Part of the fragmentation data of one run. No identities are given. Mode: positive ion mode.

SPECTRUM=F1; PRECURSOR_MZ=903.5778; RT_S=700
No.|mz|INTENSITY
1|226.9534|692
2|503.2451|475
3|521.2508|351
4|537.2472|480
5|538.2605|453
6|565.2474|478
7|566.2494|420
8|607.2522|511
9|623.2721|359
10|625.2614|999
//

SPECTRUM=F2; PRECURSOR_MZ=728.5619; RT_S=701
No.|mz|INTENSITY
1|201.0802|133
2|473.3242|137
3|685.4344|999
4|686.4381|917
5|687.4437|268
6|698.4796|165
7|724.5092|164
8|725.6649|141
9|726.5279|209
10|728.5534|449
//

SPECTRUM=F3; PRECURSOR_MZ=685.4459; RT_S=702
No.|mz|INTENSITY
1|141.0897|51
2|362.9250|59
3|440.2030|53
4|614.3421|63
5|617.5087|703
6|618.5169|263
7|619.4106|64
8|619.5194|72
9|682.6143|97
10|683.4337|999
//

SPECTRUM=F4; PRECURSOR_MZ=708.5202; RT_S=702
No.|mz|INTENSITY
1|439.2031|475
2|495.2653|999
3|496.2672|542
4|551.3260|528
5|552.3297|430
6|607.3990|222
7|663.4524|837
8|664.4520|377
9|705.5035|340
10|708.5115|741
//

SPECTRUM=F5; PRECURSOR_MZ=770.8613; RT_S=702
No.|mz|INTENSITY
1|108.0806|496
2|158.9601|257
3|226.9511|999
4|294.9457|299
5|362.9200|257
6|362.9511|333
7|430.9068|583
8|498.9051|560
9|605.8965|257
10|634.8754|564
//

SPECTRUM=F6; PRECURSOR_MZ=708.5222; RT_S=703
No.|mz|INTENSITY
1|383.1362|104
2|439.2034|261
3|495.2654|999
4|496.2659|353
5|551.3265|510
6|552.3323|200
7|607.3909|147
8|608.3948|131
9|663.4518|632
10|664.4551|260
//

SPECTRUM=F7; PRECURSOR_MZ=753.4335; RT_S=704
No.|mz|INTENSITY
1|94.0632|251
2|193.1580|107
3|359.1619|103
4|430.9250|124
5|617.5081|224
6|685.4335|999
7|686.4391|513
8|687.4459|178
9|711.3816|138
10|750.5209|134
//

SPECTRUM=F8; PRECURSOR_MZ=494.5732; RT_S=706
No.|mz|INTENSITY
1|159.0018|980
2|185.0333|485
3|227.0098|999
4|231.1632|514
5|238.2408|466
6|358.2418|476
7|363.0137|628
8|408.4140|561
9|478.4024|466
10|491.4555|552
//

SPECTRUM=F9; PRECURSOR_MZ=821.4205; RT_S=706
No.|mz|INTENSITY
1|156.1743|102
2|157.1241|126
3|159.0063|52
4|162.1684|81
5|201.0038|55
6|227.0147|108
7|685.6084|999
8|685.7332|57
9|686.6091|555
10|687.6139|154
//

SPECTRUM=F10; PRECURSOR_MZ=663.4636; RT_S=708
No.|mz|INTENSITY
1|327.1576|94
2|383.2339|286
3|439.3098|451
4|440.3140|222
5|495.3881|887
6|496.3901|307
7|551.4626|304
8|552.4680|140
9|607.5399|999
10|608.5419|519
//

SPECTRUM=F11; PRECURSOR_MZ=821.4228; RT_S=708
No.|mz|INTENSITY
1|116.1361|45
2|161.1444|76
3|162.1596|49
4|163.1640|52
5|308.1952|43
6|685.6032|999
7|686.6052|521
8|686.6976|61
9|687.6096|120
10|757.7276|59
//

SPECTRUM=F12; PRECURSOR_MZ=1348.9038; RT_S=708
No.|mz|INTENSITY
1|227.0081|17
2|494.8437|19
3|685.5112|22
4|685.6032|999
5|686.6063|512
6|687.6063|120
7|687.7088|21
8|688.6080|22
9|703.6272|18
10|1021.8593|18
//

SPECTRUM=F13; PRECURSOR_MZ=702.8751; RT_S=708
No.|mz|INTENSITY
1|159.0003|181
2|227.0063|349
3|363.0141|325
4|431.0193|618
5|439.3110|193
6|495.3835|999
7|551.4601|508
8|663.6168|405
9|685.5992|183
10|699.6584|237
//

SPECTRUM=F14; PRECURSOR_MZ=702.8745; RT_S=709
No.|mz|INTENSITY
1|142.0703|112
2|158.9637|236
3|226.9504|673
4|362.9298|402
5|430.9061|359
6|439.2000|188
7|495.2632|999
8|551.3229|380
9|607.3890|193
10|663.4518|523
//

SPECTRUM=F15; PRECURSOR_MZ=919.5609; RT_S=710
No.|mz|INTENSITY
1|226.9522|89
2|257.0605|82
3|257.1003|999
4|258.1027|150
5|259.0824|69
6|259.1006|132
7|260.1183|91
8|261.1319|160
9|362.9331|81
10|685.4340|135
//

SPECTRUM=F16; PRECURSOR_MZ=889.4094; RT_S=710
No.|mz|INTENSITY
1|158.9643|143
2|217.8873|109
3|226.9517|999
4|227.0887|249
5|227.1327|102
6|228.1517|164
7|229.1394|164
8|231.0803|175
9|686.4203|147
10|885.7104|124
//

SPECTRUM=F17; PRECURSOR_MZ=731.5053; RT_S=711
No.|mz|INTENSITY
1|495.2697|46
2|551.3279|52
3|663.4555|43
4|685.4366|71
5|686.4399|999
6|687.4424|657
7|688.4497|129
8|727.4646|77
9|727.5057|51
10|728.0119|84
//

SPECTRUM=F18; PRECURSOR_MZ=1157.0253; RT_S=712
No.|mz|INTENSITY
1|226.9531|269
2|430.9133|73
3|446.9369|57
4|494.5668|999
5|494.8078|81
6|495.5715|476
7|498.8953|60
8|685.4430|82
9|686.4135|81
10|1038.7823|55
//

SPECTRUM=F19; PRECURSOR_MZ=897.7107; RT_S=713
No.|mz|INTENSITY
1|226.9510|222
2|503.2421|298
3|521.2487|300
4|538.2584|512
5|565.2423|585
6|581.2841|237
7|606.2402|383
8|607.2593|252
9|625.2625|999
10|827.6887|252
//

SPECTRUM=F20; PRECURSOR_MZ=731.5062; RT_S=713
No.|mz|INTENSITY
1|158.9648|156
2|226.9487|133
3|685.4330|227
4|686.4374|999
5|687.4439|759
6|727.5158|133
7|728.0098|163
8|728.4647|219
9|728.5098|159
10|729.5078|150
//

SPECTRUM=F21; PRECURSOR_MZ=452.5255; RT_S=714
No.|mz|INTENSITY
1|168.2079|26
2|187.0376|60
3|200.1498|26
4|257.7435|26
5|261.0267|26
6|410.9753|26
7|449.1987|30
8|449.2896|26
9|450.3268|39
10|452.5195|999
//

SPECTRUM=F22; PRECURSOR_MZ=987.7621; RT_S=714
No.|mz|INTENSITY
1|183.0678|476
2|226.9509|980
3|329.0917|486
4|362.9265|733
5|433.2090|495
6|462.2932|550
7|498.9242|532
8|511.3323|504
9|734.5288|999
10|985.7021|504
//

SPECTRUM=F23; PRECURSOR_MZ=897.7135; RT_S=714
No.|mz|INTENSITY
1|226.9494|190
2|503.2344|160
3|537.2538|541
4|538.2536|499
5|565.2434|608
6|581.2727|243
7|607.2554|547
8|625.2676|999
9|826.7170|166
10|897.7002|499
//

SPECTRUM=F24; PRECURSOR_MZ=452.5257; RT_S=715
No.|mz|INTENSITY
1|187.0367|40
2|216.9672|29
3|240.2758|29
4|244.9381|40
5|351.1976|29
6|384.0217|28
7|385.1742|50
8|449.2688|38
9|450.2676|32
10|452.5203|999
//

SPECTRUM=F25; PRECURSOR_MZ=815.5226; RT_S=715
No.|mz|INTENSITY
1|158.9639|170
2|226.9503|211
3|430.9279|121
4|537.2532|153
5|538.2573|224
6|539.2695|421
7|539.3408|119
8|540.2668|158
9|812.8206|125
10|815.5182|999
//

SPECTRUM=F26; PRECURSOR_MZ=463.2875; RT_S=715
No.|mz|INTENSITY
1|95.0870|181
2|127.1146|197
3|158.9657|361
4|226.9520|999
5|227.9567|181
6|239.1510|197
7|294.9305|221
8|379.8870|189
9|428.2456|221
10|461.2458|233
//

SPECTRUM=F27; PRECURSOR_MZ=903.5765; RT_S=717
No.|mz|INTENSITY
1|503.3633|267
2|521.3833|230
3|537.3805|433
4|538.3873|652
5|565.3830|794
6|566.3839|320
7|607.4036|391
8|625.4182|999
9|626.4249|494
10|885.7631|243
//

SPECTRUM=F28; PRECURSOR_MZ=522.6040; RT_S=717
No.|mz|INTENSITY
1|127.1701|319
2|184.9320|442
3|270.3401|428
4|387.0813|387
5|421.3417|354
6|449.3891|326
7|481.8860|326
8|519.4528|360
9|519.9475|326
10|520.6983|999
//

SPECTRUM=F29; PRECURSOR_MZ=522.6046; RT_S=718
No.|mz|INTENSITY
1|183.9915|438
2|208.9958|403
3|242.2102|447
4|356.3064|447
5|379.3228|429
6|485.4178|465
7|509.2715|482
8|519.4193|500
9|520.6744|938
10|520.7126|999
//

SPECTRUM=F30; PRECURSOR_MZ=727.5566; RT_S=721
No.|mz|INTENSITY
1|226.9554|95
2|450.2734|80
3|471.3092|104
4|685.4332|999
5|686.4382|801
6|687.4475|186
7|688.4554|87
8|723.5334|91
9|724.5453|145
10|727.5497|823
//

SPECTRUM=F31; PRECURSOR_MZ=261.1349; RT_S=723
No.|mz|INTENSITY
1|142.8517|589
2|193.1221|666
3|209.9120|487
4|247.8920|564
5|259.1054|999
6|259.2851|448
//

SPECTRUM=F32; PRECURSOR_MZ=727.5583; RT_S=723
No.|mz|INTENSITY
1|141.0577|66
2|419.2825|82
3|471.3071|128
4|472.3135|65
5|545.3762|71
6|685.4321|999
7|686.4390|333
8|687.4427|159
9|724.5222|116
10|727.5475|961
//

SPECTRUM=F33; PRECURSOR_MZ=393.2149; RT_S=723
No.|mz|INTENSITY
1|158.9615|533
2|203.8264|397
3|226.9515|999
4|330.2465|454
5|333.1136|454
6|335.9895|465
7|354.8012|431
8|390.2573|477
9|391.3036|965
//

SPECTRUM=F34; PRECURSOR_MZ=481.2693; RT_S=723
No.|mz|INTENSITY
1|210.9051|558
2|256.3005|460
3|321.2165|509
4|437.3725|490
5|439.2475|441
6|441.2986|999
7|451.2412|549
8|478.3649|509
9|479.2098|607
10|479.2509|451
//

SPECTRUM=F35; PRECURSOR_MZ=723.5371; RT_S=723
No.|mz|INTENSITY
1|163.0355|84
2|226.9547|103
3|450.2725|158
4|471.3068|161
5|472.3142|93
6|685.4344|999
7|686.4321|480
8|720.8289|114
9|721.4992|183
10|721.6552|88
//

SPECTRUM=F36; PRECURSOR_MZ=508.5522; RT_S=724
No.|mz|INTENSITY
1|127.0376|41
2|144.0723|40
3|226.9491|80
4|256.2634|95
5|257.2631|67
6|284.2911|82
7|437.2340|53
8|441.2953|71
9|506.5295|516
10|508.5469|999
//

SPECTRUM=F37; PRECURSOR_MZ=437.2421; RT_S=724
No.|mz|INTENSITY
1|132.9874|866
2|134.0891|799
3|221.9811|899
4|225.0727|750
5|242.2930|750
6|300.8920|766
7|372.1277|716
8|417.2233|700
9|434.2851|700
10|435.2919|999
//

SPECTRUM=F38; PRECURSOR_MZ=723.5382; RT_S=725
No.|mz|INTENSITY
1|226.9521|228
2|419.2726|144
3|430.9052|219
4|450.2756|309
5|471.3105|359
6|685.4314|999
7|686.4309|625
8|687.4357|153
9|719.5224|186
10|721.4851|234
//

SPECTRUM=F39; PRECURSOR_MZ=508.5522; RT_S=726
No.|mz|INTENSITY
1|214.2169|49
2|226.9500|57
3|256.2641|111
4|264.1320|50
5|270.3311|72
6|284.2952|62
7|437.2414|55
8|469.3300|67
9|506.5298|244
10|508.5476|999
//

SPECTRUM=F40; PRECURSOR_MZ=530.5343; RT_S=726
No.|mz|INTENSITY
1|158.9651|85
2|189.0896|91
3|226.9538|512
4|256.9681|87
5|310.3185|96
6|323.9849|89
7|364.2054|85
8|527.4373|118
9|528.5527|182
10|530.5280|999
//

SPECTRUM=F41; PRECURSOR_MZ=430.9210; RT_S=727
No.|mz|INTENSITY
1|158.9673|87
2|199.1104|54
3|226.9529|999
4|252.8761|53
5|275.2120|74
6|333.1672|62
7|389.2154|54
8|391.3149|56
9|429.2704|64
10|429.3221|208
//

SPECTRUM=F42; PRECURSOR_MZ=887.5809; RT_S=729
No.|mz|INTENSITY
1|226.9509|75
2|531.2389|113
3|549.2507|174
4|550.2535|73
5|591.2628|244
6|592.2604|125
7|608.2679|115
8|609.2715|488
9|610.2750|197
10|887.5692|999
//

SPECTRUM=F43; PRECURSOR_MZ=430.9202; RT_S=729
No.|mz|INTENSITY
1|90.9783|103
2|105.9829|89
3|158.9650|299
4|197.9787|107
5|215.1416|94
6|226.9531|999
7|227.9541|103
8|311.2988|91
9|362.1994|103
10|429.3174|125
//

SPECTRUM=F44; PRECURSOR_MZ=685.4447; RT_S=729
No.|mz|INTENSITY
1|173.0831|106
2|226.9503|237
3|362.9273|99
4|430.2081|101
5|599.3749|104
6|619.5318|158
7|683.4369|984
8|683.5469|101
9|683.6196|122
10|685.4377|999
//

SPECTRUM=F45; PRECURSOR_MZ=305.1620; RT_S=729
No.|mz|INTENSITY
1|115.0747|40
2|231.0068|44
3|233.0896|44
4|303.1215|48
5|305.1596|999
//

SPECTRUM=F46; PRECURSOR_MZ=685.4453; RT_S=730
No.|mz|INTENSITY
1|132.8269|126
2|139.0759|136
3|152.0441|138
4|173.0561|152
5|226.9557|271
6|286.2034|126
7|455.2756|126
8|620.5445|140
9|621.5544|145
10|683.4309|999
//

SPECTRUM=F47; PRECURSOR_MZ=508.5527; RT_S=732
No.|mz|INTENSITY
1|256.2627|778
2|257.2666|214
3|284.2921|793
4|304.8900|206
5|304.9725|256
6|306.9081|258
7|340.3495|203
8|441.2975|261
9|506.3402|196
10|506.5290|999
//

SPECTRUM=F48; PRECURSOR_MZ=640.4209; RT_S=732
No.|mz|INTENSITY
1|122.0942|890
2|136.1134|781
3|155.0650|765
4|265.9604|999
5|299.1545|796
6|350.8336|796
7|432.9840|734
8|637.3841|749
9|638.4620|765
10|638.6801|843
//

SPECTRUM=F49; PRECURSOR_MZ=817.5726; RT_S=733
No.|mz|INTENSITY
1|226.9483|81
2|430.9097|51
3|466.2292|45
4|538.2549|287
5|539.2646|355
6|540.2673|156
7|749.5244|67
8|815.5123|272
9|815.6382|58
10|817.5610|999
//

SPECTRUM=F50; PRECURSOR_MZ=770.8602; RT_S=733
No.|mz|INTENSITY
1|135.1214|125
2|158.9618|116
3|226.9513|999
4|362.9204|302
5|430.9148|427
6|498.9029|150
7|566.8857|364
8|634.8791|165
9|702.8767|118
10|768.5865|121
//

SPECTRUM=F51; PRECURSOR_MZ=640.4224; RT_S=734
No.|mz|INTENSITY
1|122.1021|539
2|122.1373|528
3|146.1126|550
4|226.9501|999
5|287.1538|528
6|504.8088|640
7|547.5825|516
8|569.3259|965
9|637.3271|595
10|638.6693|606
//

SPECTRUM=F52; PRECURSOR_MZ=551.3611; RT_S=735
No.|mz|INTENSITY
1|186.0930|63
2|254.2809|107
3|464.5095|65
4|481.2690|178
5|508.5440|999
6|509.5484|254
7|548.6121|71
8|549.3457|53
9|549.5739|62
10|551.3545|522
//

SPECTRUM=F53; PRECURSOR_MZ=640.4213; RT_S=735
No.|mz|INTENSITY
1|111.0386|366
2|134.0914|412
3|235.1652|450
4|265.9519|481
5|333.9535|397
6|560.5727|397
7|569.3125|999
8|592.2961|374
9|637.3981|389
10|638.5667|496
//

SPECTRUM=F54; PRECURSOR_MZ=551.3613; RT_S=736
No.|mz|INTENSITY
1|122.0980|122
2|165.0887|84
3|270.3062|98
4|464.5080|86
5|481.2669|136
6|508.5443|999
7|509.5464|231
8|509.6230|105
9|510.5435|82
10|548.5914|87
//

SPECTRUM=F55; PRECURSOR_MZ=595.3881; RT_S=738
No.|mz|INTENSITY
1|226.9494|113
2|268.2982|120
3|282.3064|85
4|310.3149|87
5|437.8992|106
6|525.2903|105
7|530.9188|85
8|553.4540|115
9|592.3846|87
10|595.3828|999
//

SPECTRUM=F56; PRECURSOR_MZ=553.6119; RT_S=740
No.|mz|INTENSITY
1|254.2796|69
2|256.2602|63
3|508.5425|999
4|509.5479|359
5|510.5491|105
6|511.5478|70
7|550.5501|63
8|550.6297|151
9|551.3530|406
10|551.6308|103
//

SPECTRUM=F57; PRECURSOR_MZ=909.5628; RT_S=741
No.|mz|INTENSITY
1|226.9506|826
2|362.9278|220
3|430.9104|268
4|494.5621|334
5|581.2168|391
6|631.2490|999
7|632.2538|316
8|633.2473|179
9|634.8752|199
10|702.8594|242
//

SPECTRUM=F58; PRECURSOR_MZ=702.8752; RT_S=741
No.|mz|INTENSITY
1|158.9629|377
2|226.9524|889
3|294.9380|154
4|362.9244|189
5|430.9126|999
6|431.9207|126
7|466.5346|130
8|498.8973|238
9|566.8906|238
10|699.4014|136
//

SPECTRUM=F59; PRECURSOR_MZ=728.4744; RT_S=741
No.|mz|INTENSITY
1|158.9594|256
2|226.9471|523
3|472.3035|261
4|524.8150|340
5|670.4037|309
6|685.4274|999
7|686.4460|706
8|687.4572|330
9|724.7463|319
10|724.9896|261
//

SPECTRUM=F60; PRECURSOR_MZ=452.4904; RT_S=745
No.|mz|INTENSITY
1|158.9647|46
2|216.9310|45
3|228.2269|41
4|256.2630|45
5|321.1706|41
6|340.9367|45
7|385.2181|51
8|387.2286|45
9|450.2166|48
10|452.4855|999
//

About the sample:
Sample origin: Cyanobacteria
Instrument: maXis
Study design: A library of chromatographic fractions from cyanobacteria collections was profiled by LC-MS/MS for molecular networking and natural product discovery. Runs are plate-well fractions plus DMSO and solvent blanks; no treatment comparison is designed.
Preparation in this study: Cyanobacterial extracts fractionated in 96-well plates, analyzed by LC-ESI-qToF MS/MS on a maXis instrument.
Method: LC-ESI-qToF MS/MS, maXis
Study: Cyanobacteria
Accession: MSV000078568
